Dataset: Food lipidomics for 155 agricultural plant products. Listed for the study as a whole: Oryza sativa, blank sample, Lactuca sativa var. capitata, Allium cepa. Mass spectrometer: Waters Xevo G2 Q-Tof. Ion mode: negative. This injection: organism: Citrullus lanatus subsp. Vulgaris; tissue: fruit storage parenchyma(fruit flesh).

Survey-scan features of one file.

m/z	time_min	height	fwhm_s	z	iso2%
124.049	7.39	1.6e2	5	-	-
322.717	7.39	4.0e2	6	-	-
106.043	7.40	3.4e2	3	-	-
695.463	7.41	3.4e2	2	-	-
221.843	7.41	2.4e2	4	-	-
255.821	7.41	2.2e2	3	-	-
671.468	7.41	2.8e2	2	-	-
187.941	7.41	2.8e2	2	-	-
320.718	7.42	2.7e2	4	-	-
669.450	7.42	4.6e2	2	-	-
146.968	7.42	3.1e2	3	-	-
119.948	7.42	3.0e2	2	-	-
322.707	7.42	2.9e2	1	-	-
1450.991	7.42	2.0e2	2	-	-
324.717	7.43	2.6e2	5	-	-
123.061	7.43	2.0e2	2	-	-
695.452	7.43	2.6e2	2	-	-
110.040	7.43	1.5e2	2	-	-
219.849	7.44	4.2e2	5	-	-
1451.979	7.44	1.6e2	2	-	-
144.885	7.44	4.6e2	2	-	-
107.029	7.44	2.0e2	1	-	-
216.880	7.45	2.7e2	1	-	-
671.460	7.45	4.2e2	4	1	-
142.880	7.45	3.1e2	2	-	-
139.007	7.46	3.5e2	2	-	-
724.979	7.46	3.2e2	2	-	-
122.038	7.46	2.6e2	3	-	-
134.036	7.46	2.4e2	2	-	-
796.745	7.46	2.2e2	3	-	-
120.056	7.46	1.7e2	2	-	-
320.717	7.47	3.3e2	3	-	-
123.056	7.47	2.7e2	3	-	-
106.039	7.47	1.9e2	2	-	-
157.053	7.47	1.8e2	1	-	-
255.823	7.47	1.8e2	2	-	-
669.439	7.47	3.1e2	2	-	-
139.049	7.48	1.5e2	2	-	-
219.846	7.49	4.2e2	5	-	-
137.003	7.49	2.5e2	1	-	-
125.034	7.49	1.8e2	2	-	-
160.844	7.49	1.7e2	3	-	-
257.824	7.49	1.9e2	3	-	-
243.901	7.50	2.8e2	2	-	-
182.838	7.50	1.7e2	1	-	-
1449.996	7.50	1.6e2	2	-	-
121.039	7.51	1.7e2	1	-	-
146.881	7.51	1.5e2	3	-	-
158.975	7.52	4.9e2	2	-	-
320.712	7.52	2.8e2	3	-	-
133.037	7.52	1.8e2	4	-	-
144.882	7.52	3.1e2	2	-	-
257.821	7.54	1.9e2	2	-	-
130.041	7.54	1.6e2	3	-	-
120.057	7.54	1.5e2	2	-	-
136.054	7.55	2.6e2	3	-	-
134.036	7.55	1.9e2	3	-	-
123.059	7.55	1.8e2	2	-	-
255.827	7.55	2.3e2	3	-	-
695.472	7.55	1.9e2	2	-	-
148.053	7.55	1.8e2	5	-	-
106.041	7.55	1.9e2	2	-	-
137.036	7.56	1.7e2	2	-	-
944.763	7.56	2.3e2	2	-	-
130.043	7.57	1.8e2	2	-	-
189.859	7.57	2.1e2	3	-	-
101.935	7.57	1.6e2	1	-	-
164.896	7.57	1.8e2	2	-	-
221.840	7.58	3.3e2	1	-	-
121.040	7.59	2.1e2	4	-	-
245.894	7.59	2.0e2	2	-	-
134.037	7.59	1.9e2	1	-	-
157.049	7.60	1.5e2	2	-	-
943.756	7.60	2.7e2	3	-	-
243.898	7.61	2.8e2	6	-	-
669.451	7.61	2.2e2	5	-	-
257.823	7.62	2.3e2	5	-	-
146.880	7.62	1.6e2	4	-	-
127.053	7.63	2.0e2	3	-	-
134.039	7.63	1.7e2	8	-	-
135.043	7.63	1.7e2	3	-	-
430.628	7.64	1.6e2	3	-	-
221.845	7.64	3.7e2	2	-	-
130.039	7.64	2.4e2	3	-	-
695.470	7.65	4.2e2	2	-	-
199.808	7.65	3.7e2	2	-	-
124.050	7.65	2.5e2	2	-	-
320.718	7.66	5.0e2	3	-	-
131.036	7.66	1.7e2	2	-	-
181.936	7.66	1.8e2	1	-	-
255.819	7.66	3.1e2	2	-	-
123.057	7.66	2.2e2	2	-	-
671.471	7.67	3.2e2	5	-	-
139.007	7.67	2.3e2	2	-	-
219.848	7.68	4.1e2	5	-	-
146.966	7.68	3.6e2	8	-	-
123.061	7.68	1.5e2	2	-	-
255.823	7.68	2.8e2	2	-	-
148.051	7.68	2.4e2	1	-	-
158.975	7.69	5.0e2	7	-	-
697.500	7.69	2.4e2	2	-	-
322.714	7.69	4.6e2	3	-	-
182.839	7.69	2.3e2	2	-	-
106.040	7.69	2.1e2	2	-	-
695.456	7.69	1.7e2	4	-	-
130.042	7.70	1.6e2	1	-	-
969.778	7.71	2.4e2	2	-	-
137.038	7.71	1.6e2	4	-	-
669.446	7.71	3.6e2	3	-	-
112.986	7.72	1.8e2	2	-	-
221.846	7.72	3.7e2	2	-	-
150.065	7.72	2.0e2	3	-	-
172.056	7.72	1.5e2	2	-	-
160.841	7.73	2.7e2	1	-	-
255.823	7.74	3.2e2	3	-	-
221.843	7.75	3.7e2	4	-	-
130.041	7.75	2.3e2	2	-	-
142.884	7.76	4.6e2	1	-	-
182.839	7.76	2.6e2	2	-	-
136.052	7.76	2.9e2	3	-	-
693.472	7.76	2.0e2	1	-	-
157.050	7.77	1.6e2	1	-	-
148.055	7.77	3.0e2	2	-	-
957.775	7.78	2.0e2	3	-	-
695.462	7.78	2.2e2	5	-	-
958.795	7.79	1.6e2	2	-	-
671.455	7.80	3.2e2	2	-	-
243.900	7.81	4.3e2	4	-	-
324.713	7.81	1.5e2	3	-	-
257.823	7.81	2.5e2	3	-	-
123.056	7.82	2.9e2	3	-	-
162.840	7.82	1.8e2	3	-	-
245.891	7.82	1.6e2	3	-	-
125.036	7.82	1.8e2	2	-	-
134.039	7.83	3.1e2	2	-	-
671.465	7.84	3.2e2	10	-	-
181.940	7.84	3.0e2	1	-	-
158.975	7.84	3.9e2	2	-	-
322.718	7.85	3.1e2	4	-	-
320.713	7.85	3.0e2	2	-	-
146.968	7.85	4.6e2	5	-	-
182.838	7.86	2.6e2	2	-	-
669.443	7.86	2.3e2	4	-	-
322.708	7.86	2.6e2	3	-	-
121.042	7.86	1.7e2	3	-	-
257.816	7.86	2.8e2	3	-	-
669.454	7.88	3.1e2	2	-	-
131.040	7.88	2.4e2	2	-	-
148.050	7.88	2.0e2	5	-	-
299.199	7.88	4.7e2	2	-	-
187.942	7.89	2.0e2	2	-	-
751.628	7.89	2.2e2	2	-	-
137.038	7.90	1.9e2	3	-	-
695.469	7.90	3.6e2	2	-	-
122.036	7.90	2.1e2	4	-	-
139.009	7.90	1.8e2	2	-	-
957.775	7.90	1.5e2	2	-	-
144.882	7.91	4.1e2	7	-	-
158.977	7.91	5.0e2	2	-	-
750.622	7.91	3.0e2	4	-	-
142.883	7.92	4.9e2	3	-	-
672.464	7.92	2.1e2	2	-	-
110.039	7.92	1.9e2	2	-	-
137.008	7.92	1.6e2	2	-	-
106.042	7.92	5.4e2	2	-	-
121.036	7.92	2.2e2	2	-	-
255.824	7.93	4.0e2	4	-	-
669.442	7.93	3.0e2	2	-	-
693.443	7.93	1.9e2	2	-	-
322.713	7.94	2.9e2	4	-	-
156.896	7.94	1.5e2	5	-	-
971.790	7.94	4.1e2	2	-	-
158.973	7.95	3.9e2	2	-	-
243.897	7.95	3.0e2	5	-	-
257.821	7.95	2.9e2	2	-	-
136.052	7.95	2.1e2	2	-	-
299.198	7.95	4.4e2	2	-	-
146.966	7.95	4.0e2	4	-	-
324.721	7.95	3.2e2	1	-	-
322.716	7.95	3.1e2	3	-	-
130.044	7.95	1.5e2	2	-	-
693.456	7.96	2.4e2	2	-	-
245.897	7.96	1.8e2	5	-	-
138.023	7.96	1.8e2	2	-	-
671.460	7.97	2.7e2	2	-	-
134.034	7.97	2.5e2	3	-	-
732.444	7.97	2.0e2	3	-	-
144.881	7.97	3.8e2	3	-	-
961.776	7.97	2.1e2	3	1	-
136.049	7.97	1.5e2	4	-	-
134.040	7.98	2.4e2	4	-	-
221.845	7.98	1.9e2	3	-	-
107.023	7.98	2.1e2	2	-	-
123.059	7.99	2.4e2	1	-	-
181.942	7.99	2.2e2	2	-	-
973.799	7.99	1.9e2	2	-	-
257.820	8.01	2.9e2	3	-	-
972.789	8.01	3.4e2	4	-	-
324.710	8.02	1.8e2	4	-	-
219.847	8.02	5.3e2	2	-	-
